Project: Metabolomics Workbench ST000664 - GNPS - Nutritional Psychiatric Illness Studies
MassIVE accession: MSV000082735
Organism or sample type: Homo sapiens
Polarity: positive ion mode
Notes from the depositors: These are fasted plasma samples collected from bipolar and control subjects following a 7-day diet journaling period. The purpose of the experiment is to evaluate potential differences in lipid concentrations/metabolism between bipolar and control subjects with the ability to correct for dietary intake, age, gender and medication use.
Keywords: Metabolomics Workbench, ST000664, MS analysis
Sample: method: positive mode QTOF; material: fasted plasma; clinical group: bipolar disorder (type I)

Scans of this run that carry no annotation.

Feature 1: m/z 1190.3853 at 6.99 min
184.0731;93
625.5115;34
749.4910;33
749.5192;21
760.5837;101
761.5801;25
774.6003;50
782.5649;52
783.5676;59
784.5793;34
786.5961;897
787.5999;161
788.5974;30
808.5751;1000
809.5863;125
810.5946;302
811.6034;68
832.5737;57
833.5770;47
834.5873;33
1190.3778;357

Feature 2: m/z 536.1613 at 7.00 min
147.0652;114
149.0441;35
207.0331;21
221.0851;82
223.0635;30
265.0187;43
281.0508;882
299.0591;91
326.9651;158
341.0174;119
359.0283;21
415.0371;248
503.1072;319
519.1379;279
536.1614;1000

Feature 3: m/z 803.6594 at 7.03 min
184.0730;269
387.2890;7
745.5864;38
785.6435;12
786.5949;192
787.5972;19
796.5873;6
803.6575;1000

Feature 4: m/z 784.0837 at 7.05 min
125.0001;23
184.0731;1000
185.0763;50
760.5764;38
761.5796;26
762.5817;30
782.5624;33

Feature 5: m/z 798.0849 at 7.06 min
125.0002;25
146.9820;28
184.0732;957
185.0763;66
502.3259;30
603.5301;40
604.5379;31
625.5146;116
626.5158;80
627.5324;37
749.5034;157
750.5131;119
768.5522;43
768.5780;20
786.5947;1000
787.5958;876
788.5961;43
798.0854;194

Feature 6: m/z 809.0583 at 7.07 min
125.0015;23
146.9815;73
184.0731;1000
185.0761;37
465.2386;22
603.5300;147
604.5377;31
625.5125;553
626.5127;133
749.5037;646
750.5086;210
786.5978;230
787.6026;343
788.6000;213
789.6100;91
790.6125;37
791.6393;23

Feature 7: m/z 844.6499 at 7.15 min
184.0744;111
786.5964;1000
844.6500;146

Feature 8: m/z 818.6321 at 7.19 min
184.0729;237
759.5263;57
760.5817;1000

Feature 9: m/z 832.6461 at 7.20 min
184.0724;157
649.5140;149
773.5056;170
774.5942;1000
810.5969;27
812.6188;29

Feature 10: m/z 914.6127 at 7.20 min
184.0736;122
720.4949;33
720.5884;1000
746.6106;24
815.6289;37
832.5920;43

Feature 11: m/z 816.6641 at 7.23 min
184.0728;290
185.0757;65
186.0768;58
633.5198;37
757.5116;228
758.5620;1000

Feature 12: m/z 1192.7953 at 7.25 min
203.1084;6
259.1684;238
534.5240;12
535.5224;6
787.4772;5
812.6095;20
813.6116;17
841.5231;25
843.5385;9
895.4663;6
897.5823;29
899.5811;8
899.6155;7
951.5129;14
951.5419;7
989.5710;9
1007.5859;113
1045.6368;24
1063.6469;163
1101.7159;9
1119.7111;130
1175.7706;63
1192.7986;1000

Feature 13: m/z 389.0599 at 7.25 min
116.9683;275
134.9787;40
195.0365;1000
371.0553;163

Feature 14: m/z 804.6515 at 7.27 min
184.0737;139
253.0890;25
746.6024;1000
804.6516;169

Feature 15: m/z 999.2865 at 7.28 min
184.0716;14
223.0652;12
267.0023;12
267.9988;12
281.0473;20
281.0626;14
282.0553;18
285.0007;14
299.0557;17
341.0211;39
342.0182;19
355.0701;115
356.0708;68
371.1028;110
372.0994;53
415.0400;21
429.0869;64
429.1177;13
430.0863;98
445.1187;59
445.1392;12
446.1197;64
503.1058;32
504.1093;39
520.1432;23
762.5995;28
964.2401;60
999.2887;1000

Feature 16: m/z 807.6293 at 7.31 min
184.0736;33
185.0760;7
624.5646;143
748.5591;262
749.6136;41
785.6558;8
805.0393;6
807.6303;1000

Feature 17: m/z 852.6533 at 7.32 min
184.0739;116
794.6021;1000
852.6517;182

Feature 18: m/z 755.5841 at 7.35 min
203.1775;52
204.1818;44
270.2310;36
271.2363;41
295.3157;46
296.2916;48
307.3003;39
308.3021;41
361.2734;411
362.2756;894
363.2794;827
364.2827;365
392.2900;255
393.2968;476
394.2971;487
395.2978;192
485.2834;64
486.2714;37
486.2955;52
487.2891;78
579.5286;409
611.5382;37
612.5398;167
613.5414;142
614.5503;1000
737.5322;40
737.5561;99
753.1295;37

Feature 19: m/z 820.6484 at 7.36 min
184.0737;211
762.5956;1000

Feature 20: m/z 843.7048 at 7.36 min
184.0734;205
785.6473;1000
843.6941;169

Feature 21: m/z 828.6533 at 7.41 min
184.0736;187
385.2733;37
444.3232;33
770.6013;1000
828.6420;427

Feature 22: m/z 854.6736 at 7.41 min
184.0729;123
796.6170;1000
854.6646;146

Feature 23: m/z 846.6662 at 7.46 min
184.0736;115
788.6103;1000
846.6608;157

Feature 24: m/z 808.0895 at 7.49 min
146.9843;17
184.0748;343
185.0768;14
504.3437;86
505.3483;36
506.3600;70
507.3628;44
603.5381;16
605.5560;56
606.5536;25
624.5670;291
625.5069;59
625.5679;84
665.4506;14
665.9640;36
748.5573;369
749.5225;160
749.5763;65
760.5872;21
768.4935;22
786.5696;14
786.6015;21
786.6248;13
788.6136;216
789.6337;31
790.6507;14
808.0903;1000

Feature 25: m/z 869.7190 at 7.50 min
184.0742;174
811.5782;25
811.6652;1000
869.7178;151

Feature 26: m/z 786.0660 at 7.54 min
124.9999;24
184.0735;1000
767.6358;31

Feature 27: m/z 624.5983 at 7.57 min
59.0631;187
59.0851;8
123.1136;7
135.1199;9
195.0372;14
237.0832;35
263.2378;26
264.2727;11
313.2700;10
327.2518;86
339.2884;8
353.2661;92
379.2825;56
381.2996;82
407.3181;77
431.1128;11
437.3555;43
463.3777;83
491.4337;15
519.4370;191
547.4584;14
547.4846;22
548.5392;37
566.5118;24
589.4960;23
589.5233;31
607.5266;15
624.6024;1000

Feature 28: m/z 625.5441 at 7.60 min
59.0630;281
195.0361;11
196.0431;7
203.0898;6
237.0813;45
285.1667;42
354.2716;26
381.3243;10
407.3201;21
431.1053;22
438.3589;11
492.4211;24
520.4498;14
547.2745;9
567.3442;10
567.3675;12
623.5397;26
625.5432;1000

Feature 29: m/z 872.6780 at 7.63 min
184.0731;105
814.6286;1000
872.6750;238

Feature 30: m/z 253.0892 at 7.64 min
59.0634;440
88.9379;23
114.9524;25
116.9688;665
134.9793;52
152.9900;29
195.0365;1000
253.0902;119

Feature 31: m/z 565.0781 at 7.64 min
195.0356;242
268.9485;27
310.9965;59
329.0073;115
353.0444;32
371.0540;1000

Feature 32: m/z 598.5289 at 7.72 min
95.0873;30
135.1151;24
299.2553;415
311.2641;89
311.2878;27
313.2745;206
325.2697;87
327.2924;244
339.2865;501
439.3706;32
563.4661;36
563.5001;1000
581.5180;183
598.5356;624

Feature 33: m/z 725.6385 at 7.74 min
59.0633;133
361.2785;15
412.3292;5
452.3365;6
542.4752;31
643.5214;27
664.5069;20
665.4568;7
665.4841;14
665.5242;27
666.4759;58
666.4985;20
667.2219;14
723.2769;21
725.6342;1000

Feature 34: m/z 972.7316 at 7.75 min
264.2664;193
612.6032;201
630.6113;1000
648.6063;55
648.6376;123
778.6186;53
792.6339;57
792.6907;69
912.6328;41
914.6100;62
954.7166;905
972.7271;962

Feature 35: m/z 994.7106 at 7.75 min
184.0740;116
758.5704;22
799.6683;189
800.6641;935
934.5772;22
934.6145;39
994.7061;1000

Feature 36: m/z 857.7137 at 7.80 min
184.0732;183
798.6359;21
799.6616;1000
857.7090;161

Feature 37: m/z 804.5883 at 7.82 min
184.0729;83
185.0792;10
322.3465;14
385.2733;197
420.3238;87
494.3504;7
508.2826;11
621.4814;16
663.5705;64
745.4755;17
746.5995;253
761.5047;5
772.6122;7
773.6435;7
786.5795;8
787.6782;12
793.6667;6
794.6817;11
795.6525;10
799.6668;6
802.0153;5
802.0382;13
804.5824;1000

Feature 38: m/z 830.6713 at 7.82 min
184.0726;138
385.2699;21
772.6149;1000
830.6682;412

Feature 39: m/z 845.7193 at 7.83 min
184.0735;196
787.6625;1000
845.7165;148

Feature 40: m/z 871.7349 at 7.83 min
184.0738;181
813.6785;1000
871.7319;126

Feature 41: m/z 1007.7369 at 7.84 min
184.0737;130
813.6794;1000

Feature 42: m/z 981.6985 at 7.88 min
184.0738;130
787.6650;1000
981.6967;207

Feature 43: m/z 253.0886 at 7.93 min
59.0637;409
88.9379;28
114.9536;21
116.9685;666
134.9792;65
152.9889;28
195.0371;1000

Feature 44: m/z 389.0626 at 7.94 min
116.9683;251
134.9786;35
152.9897;22
195.0362;1000
371.0537;190
389.0641;58

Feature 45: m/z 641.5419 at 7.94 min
59.0637;1000
116.9704;59
195.0359;909
196.0411;61
253.0897;477
313.2746;253
371.0558;975
389.0647;592
438.9454;68
551.5021;255
565.0787;219
639.5418;82

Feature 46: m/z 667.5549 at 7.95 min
59.0633;176
295.1956;43
313.1975;12
323.2424;8
351.2101;5
351.2247;8
369.3510;21
369.3709;22
370.3591;27
551.4571;9
607.4528;124
607.9866;7
609.6215;9
649.6068;18
667.5497;1000

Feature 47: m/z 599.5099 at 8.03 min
59.0628;304
313.2737;62
564.4973;234
599.5078;1000

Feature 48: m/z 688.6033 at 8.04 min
239.2365;20
313.2704;89
339.2874;84
341.3048;90
387.3079;73
389.3037;64
415.3411;84
579.5314;90
653.5640;1000
671.5610;154
688.5933;445

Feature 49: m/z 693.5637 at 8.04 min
59.0631;19
295.1956;41
313.2724;7
321.2076;140
339.2200;28
369.2261;9
377.2325;36
576.5687;7
577.4581;17
633.4733;230
691.3655;8
693.5601;1000

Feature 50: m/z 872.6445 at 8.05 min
184.0723;167
185.0762;25
575.5110;26
689.5801;35
813.5704;137
813.6761;66
814.6817;1000
872.6451;759

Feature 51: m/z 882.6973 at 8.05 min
184.0742;102
824.6484;1000
882.6944;194
